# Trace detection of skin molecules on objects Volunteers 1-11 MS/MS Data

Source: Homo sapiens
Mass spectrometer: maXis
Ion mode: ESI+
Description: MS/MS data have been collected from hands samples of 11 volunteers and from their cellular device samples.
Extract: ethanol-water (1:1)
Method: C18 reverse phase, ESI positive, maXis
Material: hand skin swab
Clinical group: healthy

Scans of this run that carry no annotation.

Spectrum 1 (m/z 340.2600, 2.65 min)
dominant (> 30 %): 114.088; 209.165; 227.173; 322.252; 340.257
intermediate (10–30 %): 169.088; 227.214; 239.053; 258.784; 273.060; 287.034; 288.036; 322.165; 332.880

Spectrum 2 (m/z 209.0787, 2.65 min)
dominant (> 30 %): 84.955; 120.082; 121.065; 124.106; 135.052; 143.998; 153.089; 166.122; 168.014; 168.948; 181.135; 191.144; 193.085; 209.082

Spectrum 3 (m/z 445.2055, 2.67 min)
dominant (> 30 %): 265.145
intermediate (10–30 %): 111.151; 135.080; 183.115; 187.117; 209.159; 211.112; 213.105; 217.119; 247.136; 404.683; 416.215; 440.428; 443.158

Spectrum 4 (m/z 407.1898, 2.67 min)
dominant (> 30 %): 407.187
intermediate (10–30 %): 121.069; 166.086; 208.070; 215.050; 251.130; 257.054; 258.099; 327.247; 349.183; 350.185; 369.129; 379.660; 405.193

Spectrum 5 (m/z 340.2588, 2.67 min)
dominant (> 30 %): 340.257
intermediate (10–30 %): 86.094; 153.066; 159.072; 166.109; 181.087; 194.866; 209.163; 243.145; 265.093; 307.077; 322.249; 323.263; 329.655

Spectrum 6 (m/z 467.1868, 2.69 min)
dominant (> 30 %): 467.187
intermediate (10–30 %): 217.977; 231.110; 378.224; 393.842; 405.716; 406.205; 407.088; 412.749; 465.194; 465.319
minor (≤ 10 %): 287.152; 399.054; 433.245

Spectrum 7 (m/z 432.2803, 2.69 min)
dominant (> 30 %): 177.114; 415.253; 416.254; 432.280
intermediate (10–30 %): 110.076; 171.109; 187.069; 213.052; 221.145; 257.854; 297.030; 329.200; 342.131; 379.145

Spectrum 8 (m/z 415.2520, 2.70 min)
dominant (> 30 %): 89.061; 123.115; 133.084; 171.085; 176.095; 176.138; 202.109; 216.123; 235.121; 250.085; 352.719; 358.084; 384.465; 394.209

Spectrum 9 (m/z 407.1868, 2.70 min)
dominant (> 30 %): 349.186; 407.186
intermediate (10–30 %): 147.083; 157.101; 210.106; 227.133; 241.118; 250.117; 278.160; 325.117; 368.681; 371.037; 389.183; 395.874

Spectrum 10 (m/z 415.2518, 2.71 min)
dominant (> 30 %): 133.086; 202.110; 283.170; 415.248
intermediate (10–30 %): 89.061; 134.090; 159.066; 177.119; 216.126; 221.142; 225.114; 288.799; 327.202; 357.212

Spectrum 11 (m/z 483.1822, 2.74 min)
dominant (> 30 %): 483.186
intermediate (10–30 %): 121.039; 189.082; 275.085; 315.129; 351.141; 383.222; 415.011; 418.117; 429.190; 478.204
minor (≤ 10 %): 365.431; 387.188; 419.215

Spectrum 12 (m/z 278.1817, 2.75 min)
dominant (> 30 %): 120.081; 166.087; 171.125; 184.135; 231.116; 247.757
intermediate (10–30 %): 205.080; 231.164; 246.113; 248.111; 250.079; 250.935; 259.174; 260.115

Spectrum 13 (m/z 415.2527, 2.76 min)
dominant (> 30 %): 133.086; 134.086; 221.137; 415.253
intermediate (10–30 %): 131.065; 202.105; 203.111; 203.131; 262.148; 278.178; 308.114; 348.088; 383.199; 395.186

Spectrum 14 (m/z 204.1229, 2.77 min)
dominant (> 30 %): 132.100; 158.118
intermediate (10–30 %): 86.098; 135.085; 149.094; 150.973; 159.125; 163.940; 185.170; 186.102; 187.042; 193.060
minor (≤ 10 %): 158.185; 158.997

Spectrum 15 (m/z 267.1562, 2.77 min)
dominant (> 30 %): 267.157
intermediate (10–30 %): 83.099; 93.073; 99.043; 183.843; 212.222; 213.107; 223.057; 227.104; 230.026; 246.076; 249.153; 259.020; 259.139

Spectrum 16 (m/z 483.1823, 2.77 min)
dominant (> 30 %): 481.263
intermediate (10–30 %): 483.183
minor (≤ 10 %): 134.044; 160.823; 251.128; 267.166; 280.085; 372.821; 408.245; 460.235; 478.234; 480.194; 480.760; 480.878

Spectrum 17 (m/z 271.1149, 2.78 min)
dominant (> 30 %): 271.114
intermediate (10–30 %): 194.059; 237.123
minor (≤ 10 %): 90.974; 125.143; 128.834; 141.067; 151.075; 165.113; 166.058; 233.113; 249.017; 250.098; 263.118

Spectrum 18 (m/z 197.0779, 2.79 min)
dominant (> 30 %): 174.975; 197.077
intermediate (10–30 %): 93.069; 136.078; 136.933; 137.092; 156.957; 169.083; 172.995; 175.982; 180.943; 181.162; 183.924; 195.030

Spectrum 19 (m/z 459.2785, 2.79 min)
dominant (> 30 %): 89.058; 133.087; 287.075; 459.280
intermediate (10–30 %): 149.058; 218.039; 305.090; 358.070; 385.180; 388.136; 401.135; 403.692; 415.490; 440.742

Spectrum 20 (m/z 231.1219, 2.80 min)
dominant (> 30 %): 85.922; 111.082; 157.088; 189.096; 191.117; 200.952; 207.039; 213.039; 213.113; 231.121
intermediate (10–30 %): 138.128; 189.033; 201.781; 222.081

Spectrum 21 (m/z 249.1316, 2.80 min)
dominant (> 30 %): 157.085; 186.822; 196.093; 215.127; 222.772; 227.097; 231.128
intermediate (10–30 %): 100.039; 133.012; 140.076; 157.054; 175.092; 191.104; 213.117

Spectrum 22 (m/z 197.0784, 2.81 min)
dominant (> 30 %): 197.076
minor (≤ 10 %): 106.987; 127.039; 155.037; 156.969; 158.000; 179.101

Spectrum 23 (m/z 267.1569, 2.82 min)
dominant (> 30 %): 249.112; 250.114; 267.154
intermediate (10–30 %): 128.059; 131.047; 190.062; 249.236
minor (≤ 10 %): 95.083; 98.987; 145.061; 155.041; 195.096; 207.775; 243.235

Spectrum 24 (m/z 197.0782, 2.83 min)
dominant (> 30 %): 197.078
intermediate (10–30 %): 175.966
minor (≤ 10 %): 129.017; 140.079; 145.109; 158.921; 158.946; 163.037; 163.073; 166.040; 169.013

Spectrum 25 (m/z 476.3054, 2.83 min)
dominant (> 30 %): 89.061; 133.085; 177.109; 459.280; 476.305
intermediate (10–30 %): 167.068; 191.078; 235.078; 280.145; 295.110; 320.102; 372.233; 460.287; 464.490

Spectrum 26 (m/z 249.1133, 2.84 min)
dominant (> 30 %): 249.113
intermediate (10–30 %): 129.101; 135.052; 138.142; 157.068; 161.062; 171.104; 183.078; 187.075; 191.106; 195.024; 204.080; 231.101; 236.083

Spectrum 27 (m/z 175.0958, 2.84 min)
dominant (> 30 %): 111.080; 157.085; 175.097
intermediate (10–30 %): 83.085; 101.066; 112.080; 121.955; 124.126; 128.920; 129.096; 139.071; 149.031; 156.078; 158.025

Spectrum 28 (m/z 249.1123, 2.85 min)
dominant (> 30 %): 249.112
intermediate (10–30 %): 118.995; 131.088; 135.059; 159.081; 161.060; 169.075; 172.053; 187.069; 189.093; 204.078; 217.080; 227.103; 234.089

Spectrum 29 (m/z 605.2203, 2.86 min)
dominant (> 30 %): 605.221
minor (≤ 10 %): 197.105; 244.111; 250.113; 261.115; 297.144; 354.177; 398.216; 399.137; 467.001; 539.248; 602.213; 602.259; 603.483

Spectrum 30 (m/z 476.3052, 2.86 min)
dominant (> 30 %): 133.086; 134.088; 279.143; 280.139; 312.100; 459.280; 460.287; 476.309
intermediate (10–30 %): 159.092; 191.073; 219.145; 229.086; 309.194; 461.507

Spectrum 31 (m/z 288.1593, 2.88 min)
dominant (> 30 %): 147.043; 288.160
intermediate (10–30 %): 142.122
minor (≤ 10 %): 81.031; 96.082; 115.066; 117.915; 119.050; 124.114; 153.089; 191.051; 196.087; 252.162; 258.195

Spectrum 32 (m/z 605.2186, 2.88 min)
dominant (> 30 %): 605.218
minor (≤ 10 %): 227.112; 237.092; 333.054; 362.698; 399.062; 445.183; 457.138; 521.675; 572.185; 580.786; 587.024; 596.395; 598.300

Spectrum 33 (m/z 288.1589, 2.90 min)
dominant (> 30 %): 142.122; 147.043; 288.161
intermediate (10–30 %): 124.111; 148.048; 205.890; 275.088
minor (≤ 10 %): 95.909; 104.083; 125.121; 218.077; 223.244; 267.085; 285.348

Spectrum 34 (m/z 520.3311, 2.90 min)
dominant (> 30 %): 133.085; 219.103; 503.306; 504.316; 518.614; 520.331
intermediate (10–30 %): 89.058; 207.082; 221.139; 264.025; 482.449; 504.311; 504.612; 518.302

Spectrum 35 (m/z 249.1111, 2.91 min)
dominant (> 30 %): 128.952; 202.157; 249.110
intermediate (10–30 %): 147.039; 157.060; 161.067; 185.105; 186.026; 187.073; 202.135; 205.085; 208.070; 215.125; 233.043

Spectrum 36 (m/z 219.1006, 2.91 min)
dominant (> 30 %): 109.104; 111.981; 127.037; 132.005; 163.085; 174.073; 187.123; 190.016; 198.036; 201.092; 202.095; 203.117; 211.068; 219.103

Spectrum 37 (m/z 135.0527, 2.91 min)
dominant (> 30 %): 113.036; 115.041; 117.934; 127.041; 135.053
intermediate (10–30 %): 89.061

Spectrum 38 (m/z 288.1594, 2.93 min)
dominant (> 30 %): 288.159
intermediate (10–30 %): 81.006; 89.057; 99.057; 119.047; 124.111; 142.121; 143.109; 147.043; 148.046; 188.050; 226.792; 269.169; 274.930

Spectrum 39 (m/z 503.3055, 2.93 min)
dominant (> 30 %): 89.057; 133.083; 177.113; 203.029; 220.132; 221.142; 243.130; 246.151; 297.109; 311.117; 387.220; 501.192; 501.564; 503.303

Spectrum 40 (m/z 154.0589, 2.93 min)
dominant (> 30 %): 135.041; 144.043; 154.058

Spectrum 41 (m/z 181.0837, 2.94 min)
dominant (> 30 %): 97.966; 128.045; 130.022; 141.034; 152.060; 158.083; 165.078; 181.083
intermediate (10–30 %): 159.969

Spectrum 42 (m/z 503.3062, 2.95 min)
dominant (> 30 %): 86.098; 133.087; 133.100; 263.160; 295.185; 358.156; 359.686; 459.143; 477.239; 477.865; 480.098; 500.196; 501.272; 503.313

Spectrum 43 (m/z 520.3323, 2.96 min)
dominant (> 30 %): 191.095; 219.099; 220.032; 237.111; 239.081; 336.118; 456.305; 503.303; 504.319; 505.214; 509.533; 512.613; 517.254; 520.332

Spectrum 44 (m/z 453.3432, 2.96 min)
dominant (> 30 %): 209.162; 322.245; 451.252; 453.342
intermediate (10–30 %): 134.106; 181.066; 196.162; 216.061; 226.186; 227.094; 275.032; 325.114; 412.992; 436.335

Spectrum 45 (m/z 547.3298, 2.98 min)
dominant (> 30 %): 89.061; 133.087; 177.114; 181.045; 182.057; 279.157; 397.752; 411.151; 493.229; 545.202; 547.330
intermediate (10–30 %): 178.120; 274.102; 470.666

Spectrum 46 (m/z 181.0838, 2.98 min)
dominant (> 30 %): 93.986; 111.937; 117.040; 121.043; 137.075; 138.031; 153.054; 170.057; 181.082
intermediate (10–30 %): 141.964; 149.926; 159.047; 159.971; 176.830

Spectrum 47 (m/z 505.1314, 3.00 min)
dominant (> 30 %): 505.130
intermediate (10–30 %): 86.096; 133.105; 137.098; 149.131; 181.048; 191.140; 209.154; 257.151; 450.186; 464.507; 471.274; 502.189; 503.148

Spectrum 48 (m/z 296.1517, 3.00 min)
dominant (> 30 %): 102.093; 129.058; 139.048; 180.106; 199.086; 213.095; 219.074; 229.143; 233.108; 237.091; 244.095; 247.115; 271.061; 296.151

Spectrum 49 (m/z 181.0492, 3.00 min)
dominant (> 30 %): 181.048
intermediate (10–30 %): 96.971; 97.973; 121.036; 129.087; 135.054; 136.120; 141.088; 142.028; 153.052; 159.969; 163.095; 164.108; 175.982

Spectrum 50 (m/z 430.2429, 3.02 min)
dominant (> 30 %): 123.115; 216.124; 430.245
intermediate (10–30 %): 102.090; 115.038; 217.129
minor (≤ 10 %): 85.063; 159.062; 176.092; 178.096; 227.067; 242.132; 405.095; 427.720

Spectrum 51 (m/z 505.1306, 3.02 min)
dominant (> 30 %): 191.143; 209.153; 505.130
intermediate (10–30 %): 210.157; 231.098; 249.120; 263.144; 265.144; 295.113; 305.063; 371.217; 388.144; 432.397; 486.261

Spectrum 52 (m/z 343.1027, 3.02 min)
dominant (> 30 %): 181.049
intermediate (10–30 %): 86.095; 101.064; 123.124; 133.081; 171.078; 213.156; 222.084; 275.074; 281.041; 305.223; 310.692; 325.097; 343.107

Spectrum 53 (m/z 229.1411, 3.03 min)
dominant (> 30 %): 229.139
intermediate (10–30 %): 93.071; 186.971; 198.133; 206.070; 210.170; 216.078
minor (≤ 10 %): 106.950; 130.956; 163.965

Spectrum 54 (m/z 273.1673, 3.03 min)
dominant (> 30 %): 273.167
intermediate (10–30 %): 132.037; 143.842; 151.050; 173.034; 177.115; 203.054; 213.153; 215.062; 221.050; 249.054
minor (≤ 10 %): 109.000; 151.070; 256.164

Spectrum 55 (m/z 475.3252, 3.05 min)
dominant (> 30 %): 475.325
minor (≤ 10 %): 136.080; 225.093; 236.028; 279.137; 295.065; 331.072; 333.087; 339.015; 364.161; 366.103; 410.215; 423.236; 469.488

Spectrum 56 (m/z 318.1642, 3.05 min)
dominant (> 30 %): 318.167
intermediate (10–30 %): 157.079; 174.988; 257.087; 260.052; 286.074; 303.197
minor (≤ 10 %): 153.091; 155.083; 197.043; 200.165; 257.885; 262.073; 299.134

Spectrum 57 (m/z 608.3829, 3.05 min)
dominant (> 30 %): 608.386
intermediate (10–30 %): 133.085; 135.089; 209.153; 248.077; 353.204; 415.254; 467.538; 545.226; 565.298; 591.354; 592.358; 595.734; 605.972

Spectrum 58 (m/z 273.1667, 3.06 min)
dominant (> 30 %): 273.167
intermediate (10–30 %): 118.109; 133.097; 135.897; 141.831; 158.969; 166.068; 198.080; 203.088; 217.114; 231.073; 231.228; 239.207; 255.251

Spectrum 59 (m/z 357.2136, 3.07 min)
dominant (> 30 %): 202.109; 216.122; 250.155; 357.216
intermediate (10–30 %): 122.043; 123.115; 143.093; 159.070; 203.114; 228.123; 230.137; 263.160; 339.215; 341.230

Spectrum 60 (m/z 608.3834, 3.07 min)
dominant (> 30 %): 133.085; 608.387
intermediate (10–30 %): 90.062; 118.873; 177.110; 310.124; 563.182; 579.291; 591.373; 592.361; 600.706; 604.807; 606.348; 606.382

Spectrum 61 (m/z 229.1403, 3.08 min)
dominant (> 30 %): 229.140
intermediate (10–30 %): 124.110; 134.060; 138.097; 152.106; 168.146; 170.125; 171.095; 177.086; 181.949; 197.974; 203.018; 204.065; 218.071

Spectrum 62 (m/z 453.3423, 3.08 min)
dominant (> 30 %): 210.144; 298.204; 421.760; 435.332; 453.346
intermediate (10–30 %): 135.052; 149.060; 164.077; 166.158; 247.168; 259.046; 267.156; 275.117; 283.072

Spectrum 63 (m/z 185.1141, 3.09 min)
dominant (> 30 %): 185.116
intermediate (10–30 %): 125.988; 144.090; 161.980; 162.010
minor (≤ 10 %): 143.916; 145.107; 163.113; 168.140

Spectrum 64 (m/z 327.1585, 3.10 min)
dominant (> 30 %): 89.057; 107.044; 121.032; 121.065; 123.073; 137.060; 138.062; 163.076; 188.118; 192.116; 216.204; 295.166; 296.129; 327.159

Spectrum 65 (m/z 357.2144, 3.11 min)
dominant (> 30 %): 159.065; 216.124; 250.154; 357.215
intermediate (10–30 %): 115.036; 129.017; 143.093; 202.108; 227.173; 251.158; 256.186; 355.141
minor (≤ 10 %): 129.055; 338.221

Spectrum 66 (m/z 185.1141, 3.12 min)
dominant (> 30 %): 143.999; 185.115
intermediate (10–30 %): 95.083; 127.032; 127.094; 130.122; 138.958; 145.119; 160.039; 163.115; 164.044; 172.106; 179.178; 181.957

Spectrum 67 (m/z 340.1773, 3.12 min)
dominant (> 30 %): 340.176
minor (≤ 10 %): 115.055; 135.098; 163.077; 168.109; 181.049; 200.146; 205.154; 210.115; 265.089; 329.712; 331.198; 338.164; 338.674

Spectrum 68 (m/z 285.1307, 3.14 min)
dominant (> 30 %): 285.131
intermediate (10–30 %): 114.087
minor (≤ 10 %): 121.102; 127.108; 134.860; 135.077; 143.065; 172.067; 185.118; 227.199; 237.098; 242.178; 274.020; 283.242

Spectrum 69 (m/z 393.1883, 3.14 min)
dominant (> 30 %): 393.188
minor (≤ 10 %): 115.103; 158.070; 201.072; 245.075; 267.149; 279.243; 282.115; 286.155; 326.171; 351.181; 371.717; 378.173; 391.232

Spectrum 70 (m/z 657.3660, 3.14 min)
dominant (> 30 %): 657.367
minor (≤ 10 %): 84.085; 179.074; 249.877; 267.159; 285.129; 297.276; 355.128; 369.158; 392.812; 393.190; 394.192; 418.201; 654.576

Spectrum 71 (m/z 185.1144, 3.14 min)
dominant (> 30 %): 185.114
intermediate (10–30 %): 99.044; 107.085; 143.995; 157.827; 163.937; 164.115; 182.175
minor (≤ 10 %): 163.110

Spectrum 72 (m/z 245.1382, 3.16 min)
dominant (> 30 %): 189.153; 227.129; 245.137
intermediate (10–30 %): 107.061; 108.084; 111.059; 123.126; 124.086; 183.035; 195.019; 198.183; 204.127; 212.109; 221.050

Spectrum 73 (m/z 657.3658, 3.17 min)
dominant (> 30 %): 657.365
intermediate (10–30 %): 272.071; 647.295; 655.198
minor (≤ 10 %): 170.064; 273.109; 281.985; 395.204; 411.175; 495.165; 600.677; 604.221; 607.246; 636.165

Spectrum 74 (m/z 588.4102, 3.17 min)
dominant (> 30 %): 588.409
intermediate (10–30 %): 521.885; 586.532
minor (≤ 10 %): 136.069; 167.087; 281.081; 285.128; 323.147; 330.009; 517.292; 548.752; 576.212; 581.773; 585.367

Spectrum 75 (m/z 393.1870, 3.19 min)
dominant (> 30 %): 137.061; 167.068; 393.188
intermediate (10–30 %): 106.038; 159.114; 184.043; 200.056; 208.070; 211.106; 215.069; 245.066; 266.049; 348.173; 370.176

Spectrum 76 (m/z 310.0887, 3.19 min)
dominant (> 30 %): 103.051; 125.098; 135.050; 149.026; 156.840; 189.046; 216.061; 233.119; 251.080; 267.172; 287.098; 291.095; 300.150; 310.087

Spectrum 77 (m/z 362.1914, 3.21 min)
dominant (> 30 %): 362.190
intermediate (10–30 %): 155.102; 232.072; 355.901
minor (≤ 10 %): 99.076; 147.061; 162.056; 177.071; 188.099; 193.052; 223.078; 249.142; 342.404; 359.753

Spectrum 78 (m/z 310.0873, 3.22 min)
dominant (> 30 %): 95.089; 109.066; 157.084; 181.052; 202.069; 211.094; 224.086; 247.081; 249.020; 291.095; 292.165; 293.155; 299.055; 310.089

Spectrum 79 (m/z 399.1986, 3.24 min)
dominant (> 30 %): 211.096
intermediate (10–30 %): 362.160; 383.150
minor (≤ 10 %): 108.051; 153.094; 190.073; 195.072; 212.077; 239.081; 245.066; 251.105; 264.087; 280.155; 395.095

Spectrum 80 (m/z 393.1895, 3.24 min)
dominant (> 30 %): 93.067; 107.085; 132.099; 169.075; 185.113; 227.052; 269.179; 289.117; 297.095; 320.091; 331.213; 335.119; 390.200; 393.187

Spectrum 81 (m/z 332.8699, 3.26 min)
dominant (> 30 %): 123.115; 143.096; 172.966; 190.126; 202.105; 213.095; 216.125; 237.102; 250.156; 261.827; 288.860; 291.197; 331.165; 332.869

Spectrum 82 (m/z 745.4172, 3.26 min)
dominant (> 30 %): 745.419
intermediate (10–30 %): 335.174; 526.242; 655.625; 703.193; 722.591
minor (≤ 10 %): 91.044; 341.142; 412.317; 427.156; 455.744; 471.138; 713.079; 743.309

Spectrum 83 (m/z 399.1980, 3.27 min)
dominant (> 30 %): 211.095
intermediate (10–30 %): 110.038; 117.145; 120.063; 208.145; 216.149; 249.092; 309.099; 312.113; 362.194; 381.080; 392.208; 397.180
minor (≤ 10 %): 183.081

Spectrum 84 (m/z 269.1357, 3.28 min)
dominant (> 30 %): 269.135
intermediate (10–30 %): 97.065; 107.052; 117.093; 149.058; 155.044; 158.060; 187.112; 190.076; 208.133; 211.092; 234.153; 237.092; 245.064

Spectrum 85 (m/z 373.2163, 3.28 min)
dominant (> 30 %): 107.086; 136.106; 138.907; 144.075; 166.092; 175.096; 183.098; 199.120; 210.112; 211.119; 211.171; 215.088; 227.056; 232.133

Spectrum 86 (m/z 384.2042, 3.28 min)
dominant (> 30 %): 231.028; 293.129; 382.223; 384.206
intermediate (10–30 %): 102.070; 133.099; 146.091; 181.044; 188.107; 327.221; 348.198; 365.138; 373.239; 381.701

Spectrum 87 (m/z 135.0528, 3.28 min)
dominant (> 30 %): 107.094; 117.956; 135.054

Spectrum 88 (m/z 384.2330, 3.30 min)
dominant (> 30 %): 87.040; 111.080; 124.084; 133.084; 134.087; 146.098; 177.052; 177.113; 199.123; 227.127; 243.151; 245.065; 282.045; 382.228

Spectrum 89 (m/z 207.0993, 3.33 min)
dominant (> 30 %): 207.100
intermediate (10–30 %): 84.964; 106.044; 163.123; 183.078
minor (≤ 10 %): 87.019; 95.050; 95.965; 143.961; 151.146; 151.934; 168.210; 183.957

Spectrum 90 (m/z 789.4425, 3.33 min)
dominant (> 30 %): 789.444
intermediate (10–30 %): 213.089; 247.075; 261.070; 382.133; 499.210; 502.660; 504.128; 547.793; 658.185; 671.894; 704.196; 732.957; 738.157

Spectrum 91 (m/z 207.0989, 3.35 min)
dominant (> 30 %): 207.099
intermediate (10–30 %): 99.043; 119.106; 147.040; 149.089; 151.964; 175.054; 179.128; 183.975; 189.129
minor (≤ 10 %): 109.104
